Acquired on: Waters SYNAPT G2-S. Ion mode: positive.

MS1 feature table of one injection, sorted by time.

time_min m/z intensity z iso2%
5.14 344.577 1.6e2 - -
5.14 183.112 2.8e2 - -
5.14 365.581 1.3e2 - -
5.15 348.066 2.4e2 - -
5.15 197.127 1.7e2 - -
5.15 214.951 1.7e2 - -
5.15 212.935 1.6e2 - -
5.15 217.100 1.6e2 - -
5.16 428.035 3.9e2 - -
5.16 281.099 1.5e2 - -
5.17 142.033 1.5e2 - -
5.18 172.942 1.6e2 - -
5.18 338.964 2.5e2 - -
5.18 217.104 2.0e2 - -
5.18 198.160 1.3e2 - -
5.19 197.126 1.4e2 - -
5.19 214.953 3.8e2 - -
5.19 177.126 1.4e2 - -
5.20 730.161 1.8e2 - -
5.20 182.189 1.4e2 - -
5.20 128.952 2.6e2 - -
5.20 170.126 2.0e2 - -
5.20 142.034 2.0e2 - -
5.20 149.020 1.5e2 - -
5.22 199.179 1.5e2 - -
5.22 111.091 2.8e2 - -
5.22 102.968 1.6e2 - -
5.23 161.095 1.4e2 - -
5.23 84.995 1.2e2 - -
5.24 124.026 3.3e2 - -
5.24 150.112 2.7e2 - -
5.24 128.953 2.7e2 - -
5.24 142.034 1.9e2 - -
5.24 240.983 1.6e2 - -
5.25 338.965 2.2e2 - -
5.25 129.102 1.3e2 - -
5.25 428.035 4.9e2 - -
5.25 171.148 3.7e2 - -
5.25 225.157 2.3e2 - -
5.25 158.997 1.4e2 - -
5.26 149.023 2.9e2 - -
5.26 102.968 1.8e2 - -
5.26 183.112 3.3e2 - -
5.27 768.122 2.5e2 - -
5.27 195.120 1.8e2 - -
5.27 139.049 1.2e2 - -
5.27 172.942 2.8e2 - -
5.27 126.021 2.4e2 - -
5.28 158.012 2.5e2 - -
5.28 177.125 1.6e2 - -
5.29 125.026 2.2e2 - -
5.29 281.098 2.0e2 - -
5.29 101.007 1.5e2 - -
5.29 194.119 3.5e2 - -
5.29 418.577 2.8e2 - -
5.30 170.128 2.9e2 - -
5.30 170.096 1.4e2 - -
5.31 418.571 2.3e2 - -
5.31 136.930 1.4e2 - -
5.31 187.143 1.5e2 - -
5.33 217.104 1.5e2 - -
5.33 104.991 1.5e2 - -
5.34 239.145 2.3e2 - -
5.35 128.952 3.2e2 - -
5.35 99.978 2.9e2 - -
5.35 130.934 1.3e2 - -
5.35 418.571 2.5e2 - -
5.35 139.122 2.4e2 - -
5.35 384.560 1.6e2 - -
5.36 136.930 2.4e2 - -
5.36 195.117 1.7e2 - -
5.36 240.985 3.1e2 - -
5.36 768.105 1.9e2 - -
5.36 170.095 1.6e2 - -
5.36 172.942 2.5e2 - -
5.36 197.128 1.7e2 - -
5.36 199.178 1.2e2 - -
5.37 154.122 1.2e2 - -
5.37 214.952 4.0e2 - -
5.37 170.127 1.8e2 - -
5.37 837.145 1.2e2 - -
5.37 183.113 1.8e2 - -
5.37 157.041 1.5e2 - -
5.38 181.107 1.7e2 - -
5.39 507.997 2.7e2 - -
5.39 157.132 2.4e2 - -
5.39 182.190 1.2e2 - -
5.40 836.136 3.0e2 - -
5.40 217.104 2.2e2 - -
5.40 239.147 2.8e2 - -
5.41 158.011 2.5e2 - -
5.41 126.021 2.1e2 - -
5.42 154.121 3.3e2 - -
5.42 177.126 3.1e2 - -
5.42 125.024 2.5e2 - -
5.43 768.115 5.3e2 1 -
5.43 261.127 5.1e2 - -
5.43 334.220 1.6e2 - -
5.43 268.140 1.4e2 - -
5.43 69.034 1.2e2 - -
5.44 132.101 2.5e2 - -
5.44 136.062 3.5e2 - -
5.44 157.974 1.8e2 - -
5.44 210.112 1.4e2 - -
5.45 437.548 4.1e2 - -
5.45 170.096 1.6e2 - -
5.45 194.116 5.6e2 - -
5.45 149.022 3.6e2 - -
5.45 198.158 2.0e2 - -
5.45 217.102 1.9e2 - -
5.45 197.128 1.6e2 - -
5.46 136.060 3.3e2 - -
5.46 419.074 3.1e2 - -
5.46 419.583 1.4e2 - -
5.46 836.137 4.6e2 - -
5.46 507.994 2.5e2 - -
5.47 836.145 3.8e2 - -
5.47 384.566 2.3e2 - -
5.47 768.121 2.1e2 - -
5.47 334.218 2.9e2 - -
5.47 252.168 1.9e2 - -
5.47 429.034 1.5e2 - -
5.48 170.126 2.1e2 - -
5.48 182.192 1.9e2 - -
5.48 126.022 2.4e2 - -
5.48 104.993 1.3e2 - -
5.48 183.111 3.2e2 - -
5.48 837.147 1.7e2 - -
5.48 142.033 1.7e2 - -
5.49 225.159 2.7e2 - -
5.49 193.130 1.4e2 - -
5.49 158.012 2.0e2 - -
5.49 135.043 1.3e2 - -
5.49 252.167 1.2e2 - -
5.50 437.548 2.6e2 - -
5.50 154.121 2.1e2 - -
5.50 338.963 1.5e2 - -
5.50 384.562 3.0e2 - -
5.50 769.121 1.8e2 - -
5.50 136.929 1.6e2 - -
5.50 213.159 1.4e2 - -
5.50 217.105 1.2e2 - -
5.51 768.105 3.3e2 - -
5.51 125.024 2.4e2 - -
5.52 171.147 3.2e2 - -
5.52 187.143 2.2e2 - -
5.52 281.097 1.8e2 - -
5.52 157.041 1.5e2 - -
5.52 99.978 1.5e2 - -
5.53 142.033 1.4e2 - -
5.53 170.094 1.2e2 - -
5.55 197.126 2.9e2 - -
5.55 111.091 3.0e2 - -
5.55 126.022 1.4e2 - -
5.57 177.126 1.9e2 - -
5.57 768.105 3.6e2 - -
5.57 508.003 2.2e2 - -
5.58 210.111 2.5e2 - -
5.58 157.132 2.0e2 - -
5.58 84.995 2.0e2 - -
5.58 155.974 1.2e2 - -
5.58 139.122 2.7e2 - -
5.59 197.129 2.3e2 - -
5.59 154.122 2.0e2 - -
5.60 214.952 3.1e2 - -
5.60 334.217 1.5e2 - -
5.60 99.978 2.3e2 - -
5.60 158.009 1.4e2 - -
5.60 157.974 2.3e2 - -
5.60 198.160 2.1e2 - -
5.60 334.221 1.7e2 - -
5.60 193.131 1.6e2 - -
5.61 171.147 1.9e2 - -
5.61 507.998 2.2e2 - -
5.61 338.965 1.6e2 - -
5.61 768.107 3.7e2 - -
5.61 149.023 3.2e2 - -
5.61 177.127 2.8e2 - -
5.61 124.087 2.1e2 - -
5.62 419.074 1.8e2 - -
5.62 183.111 3.1e2 - -
5.62 199.178 1.8e2 - -
5.62 268.138 1.3e2 - -
5.63 261.126 3.0e2 - -
5.63 210.112 1.7e2 - -
5.63 154.123 1.4e2 - -
5.63 428.034 4.8e2 - -
5.63 122.058 2.2e2 - -
5.63 261.122 1.2e2 - -
5.63 83.999 1.2e2 - -
5.64 419.580 2.9e2 - -
5.64 239.148 1.9e2 - -
5.64 158.012 1.9e2 - -
5.64 225.156 1.3e2 - -
5.64 256.960 5.4e2 - -
5.64 769.122 1.3e2 - -
5.65 170.128 2.2e2 - -
5.65 507.996 1.2e2 - -
5.65 102.968 1.7e2 - -
5.65 136.061 5.4e2 - -
